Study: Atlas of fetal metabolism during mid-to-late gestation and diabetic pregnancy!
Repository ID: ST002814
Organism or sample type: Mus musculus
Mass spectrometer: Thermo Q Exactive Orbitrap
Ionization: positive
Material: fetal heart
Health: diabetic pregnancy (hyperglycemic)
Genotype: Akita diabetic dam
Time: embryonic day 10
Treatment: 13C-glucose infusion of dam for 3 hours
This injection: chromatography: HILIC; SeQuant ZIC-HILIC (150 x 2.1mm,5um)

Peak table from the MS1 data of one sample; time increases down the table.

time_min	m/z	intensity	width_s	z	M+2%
9.14	310.098	2.2e4	55	-	-
9.14	213.016	2.2e4	13	-	-
9.14	211.035	1.9e4	20	-	-
9.14	402.056	1.7e4	17	-	-
9.14	142.087	1.6e4	429	-	-
9.14	97.029	1.3e4	16	-	-
9.14	492.009	1.2e4	16	-	-
9.14	139.050	9.0e3	309	-	-
9.19	98.985	2.8e5	17	-	-
9.19	104.079	1.4e5	23	-	-
9.19	116.011	1.3e5	20	-	-
9.19	324.059	1.2e5	20	1	-
9.19	120.967	7.4e4	26	-	-
9.19	140.011	7.3e4	17	-	-
9.19	104.112	3.0e4	23	-	-
9.19	294.938	2.6e4	20	-	-
9.19	697.217	2.5e4	20	-	-
9.19	104.100	2.4e4	20	-	-
9.19	612.814	2.4e4	20	-	-
9.19	392.915	2.0e4	13	-	-
9.19	319.892	1.7e4	13	-	-
9.19	148.097	1.7e4	59	-	-
9.19	268.049	1.6e4	17	-	-
9.19	161.993	1.5e4	27	-	-
9.19	112.051	1.4e4	33	-	-
9.19	618.075	1.2e4	33	-	-
9.19	620.800	1.1e4	13	-	-
9.19	734.736	1.1e4	13	-	-
9.19	636.759	1.0e4	13	-	-
9.19	512.861	1.0e4	23	-	-
9.19	498.878	1.0e4	13	-	-
9.19	194.066	9.9e3	20	-	-
9.19	714.153	9.1e3	23	-	-
9.24	433.887	2.8e5	23	1	3
9.24	338.086	2.7e5	36	1	4
9.24	514.838	9.7e4	23	-	-
9.24	531.864	8.8e4	23	-	-
9.24	400.901	7.5e4	23	-	-
9.24	629.841	3.9e4	23	-	-
9.24	653.787	3.2e4	16	-	-
